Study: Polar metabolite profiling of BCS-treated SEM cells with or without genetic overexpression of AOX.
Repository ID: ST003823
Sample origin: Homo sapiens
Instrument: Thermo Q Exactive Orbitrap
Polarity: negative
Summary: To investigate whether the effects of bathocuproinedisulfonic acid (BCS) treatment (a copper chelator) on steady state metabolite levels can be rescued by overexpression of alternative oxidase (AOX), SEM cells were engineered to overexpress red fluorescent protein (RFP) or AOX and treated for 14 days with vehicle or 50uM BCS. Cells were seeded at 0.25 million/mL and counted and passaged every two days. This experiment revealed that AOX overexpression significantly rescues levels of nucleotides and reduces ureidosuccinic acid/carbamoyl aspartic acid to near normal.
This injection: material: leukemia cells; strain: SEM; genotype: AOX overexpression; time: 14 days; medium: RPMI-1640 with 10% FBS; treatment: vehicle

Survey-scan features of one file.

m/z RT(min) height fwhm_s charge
349.014 6.38 7.4e4 50 -
248.002 6.38 6.9e4 28 -
207.023 6.38 6.8e4 7 -
518.016 6.38 6.7e4 27 -
121.051 6.38 5.9e4 7 -
782.952 6.38 5.9e4 16 -
122.007 6.38 5.2e4 9 -
154.058 6.40 7.0e5 22 -
729.997 6.40 3.1e5 36 -
80.780 6.40 3.0e5 34 -
715.015 6.40 1.0e5 24 -
748.981 6.43 3.9e5 36 -
236.005 6.43 2.2e5 51 -
770.962 6.43 1.3e5 36 -
173.118 6.43 8.5e4 13 -
440.970 6.43 6.9e4 30 -
143.035 6.43 6.4e4 9 -
362.809 6.43 6.1e4 10 -
223.018 6.43 5.9e4 4 -
335.059 6.45 8.4e4 63 -
334.975 6.45 8.1e4 42 -
425.988 6.45 2.8e5 26 -
311.995 6.45 6.5e4 11 -
535.029 6.45 6.1e4 47 -
231.012 6.45 5.8e4 4 -
138.986 6.48 3.3e5 9 -
129.030 6.48 9.0e4 49 -
216.030 6.48 7.7e4 30 -
118.030 6.48 6.7e4 34 -
117.056 6.48 5.2e4 12 -
143.108 6.50 1.0e6 6 -
254.015 6.50 8.6e5 53 -
554.008 6.50 2.9e5 42 -
198.986 6.50 1.5e5 30 -
122.033 6.50 8.2e4 98 -
398.958 6.50 6.2e4 4 -
731.000 6.50 6.0e4 14 -
172.958 6.50 5.3e4 9 -
458.981 6.52 5.5e4 28 -
384.975 6.53 3.7e5 53 -
699.021 6.53 1.7e5 34 -
574.082 6.53 6.7e4 36 -
353.017 6.53 6.3e4 12 -
553.003 6.55 1.2e6 39 -
185.118 6.55 1.4e5 134 -
335.050 6.57 7.7e4 23 -
131.071 6.58 1.0e5 53 -
135.945 6.58 9.2e4 18 -
159.015 6.58 6.6e4 34 -
116.080 6.58 5.9e4 38 -
303.045 6.60 7.3e4 39 -
172.025 6.60 6.4e4 18 -
211.098 6.60 5.6e4 12 -
721.002 6.63 1.6e5 32 -
197.978 6.63 1.1e5 17 -
234.158 6.63 6.3e4 7 -
172.142 6.63 5.2e4 8 -
250.145 6.65 1.0e5 54 -
700.024 6.65 7.5e4 8 -
121.029 6.68 9.7e5 67 -
233.155 6.68 3.0e5 163 -
111.020 6.68 6.1e4 35 -
228.205 6.68 5.7e4 17 -
128.035 6.70 6.5e5 43 1
200.174 6.70 7.0e4 44 -
112.999 6.70 6.0e4 15 -
113.061 6.73 7.5e4 32 -
390.981 6.73 6.5e4 26 -
270.101 6.75 1.4e5 60 -
260.992 6.77 5.8e5 3 1
426.938 6.77 3.6e5 3 1
276.987 6.77 3.0e5 3 -
380.986 6.77 2.9e5 3 -
350.977 6.77 2.9e5 3 -
398.958 6.77 2.4e5 3 -
229.986 6.77 2.4e5 3 -
274.000 6.77 2.3e5 3 -
586.993 6.77 2.2e5 3 -
427.054 6.77 1.7e5 4 -
321.001 6.77 1.7e5 3 -
408.060 6.77 1.6e5 8 -
584.976 6.77 1.5e5 3 1
426.071 6.77 1.0e5 5 -
791.945 6.78 9.9e4 8 -
155.071 6.78 7.6e4 50 -
152.035 6.78 7.1e4 20 -
429.051 6.78 6.7e4 32 -
169.098 6.78 6.0e4 9 -
136.017 6.78 5.4e4 26 -
335.050 6.80 6.3e4 16 -
128.035 6.81 7.2e5 6 -
187.061 6.81 5.6e4 15 -
199.134 6.83 8.2e4 41 -
121.029 6.86 1.1e6 12 -
115.040 6.86 3.7e5 124 -
330.047 6.86 9.4e4 3 -
335.038 6.88 8.8e4 8 -
141.092 6.88 8.0e4 24 -
463.012 6.88 5.8e4 47 -
153.991 6.88 5.3e4 6 -
356.999 6.90 2.8e5 26 -
354.961 6.91 6.3e4 15 -
379.015 6.91 6.3e4 15 -
117.056 6.91 6.0e4 26 -
239.140 6.91 5.3e4 10 -
211.134 6.91 5.2e4 32 -
364.052 6.93 1.1e5 14 -
144.111 6.93 1.0e5 95 -
124.988 6.93 7.5e4 18 -
132.982 6.93 7.4e4 12 -
174.992 6.93 7.3e4 14 -
365.037 6.95 5.8e5 21 -
228.993 6.95 8.0e4 16 -
347.026 6.96 5.3e5 13 -
141.017 6.96 1.0e5 15 -
100.004 6.96 9.1e4 17 -
175.013 6.96 6.9e4 23 -
203.023 6.96 6.2e4 9 -
112.988 6.99 6.1e5 29 -
355.052 6.99 4.6e5 6 1
163.025 6.99 4.1e5 14 -
201.026 6.99 4.1e5 21 -
337.041 6.99 1.2e5 8 -
208.986 6.99 6.8e4 21 -
320.062 7.01 8.1e5 6 1
189.004 7.01 6.2e5 38 -
302.052 7.01 5.9e5 6 1
279.233 7.01 9.9e4 5 -
217.083 7.01 8.1e4 6 -
153.990 7.01 7.3e4 8 -
790.934 7.01 6.0e4 8 -
625.952 7.01 5.7e4 3 -
279.059 7.01 5.1e4 6 -
364.944 7.03 5.0e5 7 -
386.973 7.03 4.5e5 9 1
323.062 7.03 4.3e5 11 1
120.999 7.04 1.1e6 6 -
555.003 7.04 2.7e5 4 1
322.996 7.04 2.5e5 8 -
595.974 7.04 1.9e5 7 -
755.976 7.04 1.4e5 6 -
130.039 7.04 1.3e5 8 -
74.025 7.04 1.3e5 9 -
163.061 7.04 1.2e5 8 -
106.996 7.04 1.2e5 9 -
723.000 7.04 1.2e5 9 -
776.952 7.04 1.0e5 6 -
173.082 7.04 9.8e4 24 -
402.947 7.04 8.2e4 8 -
145.087 7.04 7.1e4 15 -
227.093 7.04 6.9e4 9 -
468.965 7.04 6.3e4 7 -
247.046 7.04 5.6e4 6 -
378.988 7.06 4.0e5 6 -
368.983 7.06 2.0e5 7 -
338.073 7.06 1.5e5 6 -
365.945 7.06 9.3e4 7 -
291.036 7.06 8.1e4 6 -
442.969 7.06 6.8e4 6 -
119.035 7.06 1.0e6 7 -
557.019 7.06 4.4e5 6 1
203.020 7.06 3.4e5 7 -
291.008 7.06 3.4e5 7 -
122.007 7.06 3.3e5 11 -
116.035 7.06 2.7e5 9 -
744.988 7.06 2.7e5 6 1
189.041 7.06 2.6e5 7 -
91.249 7.06 2.5e5 7 -
292.011 7.06 2.5e5 10 -
142.015 7.06 2.4e5 11 -
381.031 7.06 2.3e5 14 -
774.959 7.06 2.2e5 9 -
232.006 7.06 1.8e5 8 -
782.949 7.06 1.6e5 6 -
768.949 7.06 1.5e5 6 -
275.041 7.06 1.3e5 9 -
114.020 7.06 1.3e5 100 -
129.031 7.06 1.2e5 7 -
249.061 7.06 1.2e5 6 -
159.030 7.06 1.1e5 7 -
150.017 7.06 1.1e5 9 -
103.040 7.06 1.0e5 47 -
229.958 7.06 1.0e5 6 -
342.983 7.06 9.6e4 7 -
576.079 7.06 9.0e4 7 -
366.040 7.06 8.5e4 19 -
125.995 7.06 8.3e4 7 -
116.983 7.06 7.9e4 7 -
277.057 7.06 7.2e4 8 -
90.028 7.06 6.8e4 24 -
289.056 7.06 6.4e4 6 -
213.150 7.06 6.0e4 51 -
205.035 7.06 5.8e4 8 -
557.985 7.06 5.2e4 6 -
593.959 7.08 5.7e5 7 1
565.005 7.08 4.4e5 6 1
381.970 7.08 2.3e5 9 -
333.046 7.08 1.9e5 7 -
351.960 7.08 1.0e5 6 -
389.015 7.08 9.5e4 10 -
276.999 7.08 8.8e4 7 -
288.975 7.08 7.3e4 7 -
344.041 7.08 6.5e4 8 -
231.051 7.08 5.9e4 9 -
596.977 7.08 5.4e4 6 -
241.020 7.09 8.7e5 9 -
122.085 7.09 8.5e5 4 -
177.040 7.09 6.8e5 75 -
197.031 7.09 4.7e5 10 -
171.066 7.09 2.5e5 68 -
187.025 7.09 2.3e5 9 -
153.991 7.09 2.2e5 6 -
207.051 7.09 1.5e5 32 -
201.113 7.09 1.4e5 67 -
319.048 7.09 1.4e5 7 -
564.010 7.09 1.1e5 7 -
373.022 7.09 1.1e5 16 -
387.821 7.09 1.0e5 11 -
201.982 7.09 8.6e4 65 -
140.986 7.09 7.9e4 7 -
535.981 7.09 5.5e4 4 -
277.944 7.09 5.4e4 5 -
318.051 7.09 5.3e4 4 -
518.962 7.11 2.8e5 8 1
296.476 7.11 1.4e5 7 -
533.984 7.11 1.1e5 9 -
116.072 7.11 1.1e6 6 -
126.905 7.11 9.6e5 9 -
150.002 7.11 6.7e5 10 -
318.932 7.11 2.7e5 7 -
280.069 7.11 2.0e5 7 -
579.001 7.11 1.8e5 10 1
334.990 7.11 1.8e5 10 -
197.046 7.11 1.4e5 6 -
242.023 7.11 1.2e5 6 -
149.046 7.11 9.9e4 6 -
293.997 7.11 9.9e4 15 -
571.015 7.11 6.8e4 7 -
502.980 7.13 9.1e4 9 -
115.076 7.14 7.2e5 12 -
191.028 7.14 1.8e5 10 -
191.010 7.14 1.8e5 6 -
241.035 7.14 1.3e5 7 -
219.015 7.14 1.2e5 18 -
335.038 7.14 9.0e4 24 -
252.486 7.14 8.0e4 6 -
389.819 7.14 6.8e4 9 -
197.913 7.14 5.5e4 6 -
380.986 7.16 1.2e6 3 1
152.996 7.16 1.2e6 9 -
426.937 7.16 1.1e6 3 -
245.015 7.16 7.8e5 3 -
123.015 7.16 6.8e5 6 -
427.054 7.16 5.3e5 3 -
168.984 7.16 5.2e5 6 -
408.059 7.16 4.5e5 3 -
115.004 7.16 4.5e5 10 -
169.016 7.16 3.3e5 83 -
172.024 7.16 3.2e5 12 1
408.047 7.16 3.1e5 7 -
151.026 7.16 3.0e5 9 -
136.040 7.16 2.8e5 103 -
390.049 7.16 2.6e5 17 -
164.989 7.16 2.4e5 6 -
349.014 7.16 2.3e5 4 -
406.992 7.16 2.0e5 5 -
339.200 7.16 1.7e5 7 -
197.977 7.16 1.6e5 12 -
423.059 7.16 1.5e5 21 -
131.024 7.16 1.4e5 12 -
274.481 7.16 1.4e5 7 -
407.062 7.16 1.3e5 4 -
407.028 7.16 1.3e5 4 -
217.016 7.16 1.3e5 15 -
207.023 7.16 1.2e5 51 -
425.003 7.16 1.1e5 9 -
167.988 7.16 1.1e5 5 -
304.067 7.16 1.1e5 3 -
389.052 7.16 1.1e5 7 -
375.038 7.16 7.8e4 3 -
239.140 7.16 7.7e4 8 -
190.949 7.16 7.7e4 10 -
240.012 7.16 7.4e4 10 -
418.043 7.16 6.6e4 3 -
340.204 7.16 6.5e4 4 -
421.002 7.16 6.1e4 7 -
246.042 7.16 5.7e4 10 -
422.062 7.16 5.5e4 6 -
130.023 7.19 9.7e5 13 -
124.023 7.19 5.0e5 56 -
405.028 7.19 5.0e5 7 1
193.024 7.19 3.7e5 10 -
393.037 7.19 2.5e5 8 -
158.127 7.19 1.5e5 131 -
98.025 7.19 1.5e5 146 -
135.945 7.19 1.4e5 68 -
118.041 7.19 1.2e5 134 -
129.023 7.19 9.8e4 9 -
619.040 7.19 9.6e4 6 -
121.082 7.19 7.0e4 10 -
387.018 7.19 5.8e4 44 -
608.975 7.19 5.4e4 6 -
691.185 7.19 5.4e4 6 -
343.029 7.20 1.4e5 9 -
112.988 7.21 5.3e5 12 -
294.993 7.21 3.4e5 15 -
422.004 7.21 9.6e4 29 -
244.024 7.21 8.8e4 9 -
423.039 7.21 8.4e4 9 -
345.023 7.21 7.9e4 10 -
281.028 7.21 7.4e4 9 -
402.107 7.21 6.5e4 10 -
228.205 7.21 5.4e4 9 -
245.039 7.23 3.4e5 9 -
547.028 7.23 5.6e4 6 -
243.032 7.24 2.5e5 9 -
525.045 7.24 1.2e5 10 -
187.061 7.24 7.5e4 29 -
118.030 7.24 5.6e4 15 -
100.012 7.24 5.6e4 19 -
153.092 7.24 5.4e4 10 -
231.051 7.24 5.4e4 4 -
372.971 7.25 2.3e5 16 -
355.001 7.26 9.2e4 7 -
303.045 7.26 8.7e4 27 -
549.025 7.28 5.7e4 27 -
123.015 7.29 9.4e5 30 1
183.103 7.29 1.0e5 108 -
305.052 7.29 1.0e5 10 -
507.035 7.29 8.0e4 14 -
152.981 7.29 6.6e4 27 -
371.974 7.29 6.6e4 11 -
183.012 7.29 5.7e4 7 -
362.993 7.30 9.2e5 3 1
275.013 7.30 8.3e5 3 1
586.993 7.30 2.9e5 3 -
408.060 7.30 2.5e5 3 -
426.937 7.30 2.0e5 3 -
260.992 7.30 1.9e5 3 -
426.071 7.30 1.5e5 3 -
427.054 7.30 1.4e5 3 -
228.013 7.30 1.3e5 3 -
229.986 7.30 1.1e5 3 -
350.976 7.30 1.1e5 3 -
416.947 7.30 9.1e4 3 -
625.952 7.30 8.5e4 5 -
276.987 7.30 7.4e4 3 -
398.962 7.30 6.3e4 6 -
275.980 7.30 6.1e4 3 -
584.976 7.30 5.6e4 6 -
321.985 7.30 5.3e4 6 -
265.056 7.31 2.6e5 12 -
168.009 7.31 2.0e5 36 -
215.020 7.31 1.6e5 10 -
169.000 7.31 1.4e5 33 -
148.994 7.31 7.3e4 12 -
464.991 7.31 6.0e4 56 -
120.070 7.33 1.1e6 15 -
80.965 7.33 6.3e5 16 -
87.045 7.33 4.0e5 65 -
356.998 7.33 1.5e5 36 -
460.078 7.33 1.3e5 19 -
111.045 7.33 5.2e4 15 -
303.036 7.35 1.2e5 22 -
254.015 7.36 1.9e5 36 -
379.978 7.36 1.3e5 27 -
159.066 7.36 1.1e5 74 -
321.046 7.36 1.1e5 41 -
131.071 7.36 7.7e4 56 -
263.066 7.36 7.2e4 15 -
221.030 7.36 6.5e4 24 -
466.989 7.36 5.6e4 35 -
201.077 7.36 5.3e4 27 -
531.116 7.38 8.1e4 13 -
75.009 7.38 9.6e5 66 -
171.030 7.38 6.7e5 24 1
461.074 7.38 5.7e5 19 -
166.054 7.38 3.9e5 53 -
365.036 7.38 1.8e5 40 -
127.999 7.38 1.8e5 97 -
355.052 7.38 1.5e5 15 1
197.994 7.38 9.0e4 29 -
487.094 7.38 8.1e4 18 -
100.986 7.38 7.8e4 51 -
351.074 7.38 7.0e4 15 -
297.153 7.38 6.3e4 42 -
217.035 7.38 5.2e4 10 -
112.988 7.41 4.7e5 4 -
262.065 7.41 4.1e5 19 -
151.061 7.41 2.9e5 13 -
96.977 7.41 1.1e5 59 -
197.977 7.41 1.1e5 21 -
462.078 7.41 1.1e5 18 -
375.074 7.41 8.8e4 10 -
179.056 7.41 8.6e4 13 -
199.134 7.41 8.4e4 56 -
153.019 7.41 7.9e4 24 -
133.014 7.41 6.9e4 21 -
509.033 7.41 5.2e4 32 -
115.076 7.43 8.2e5 19 -
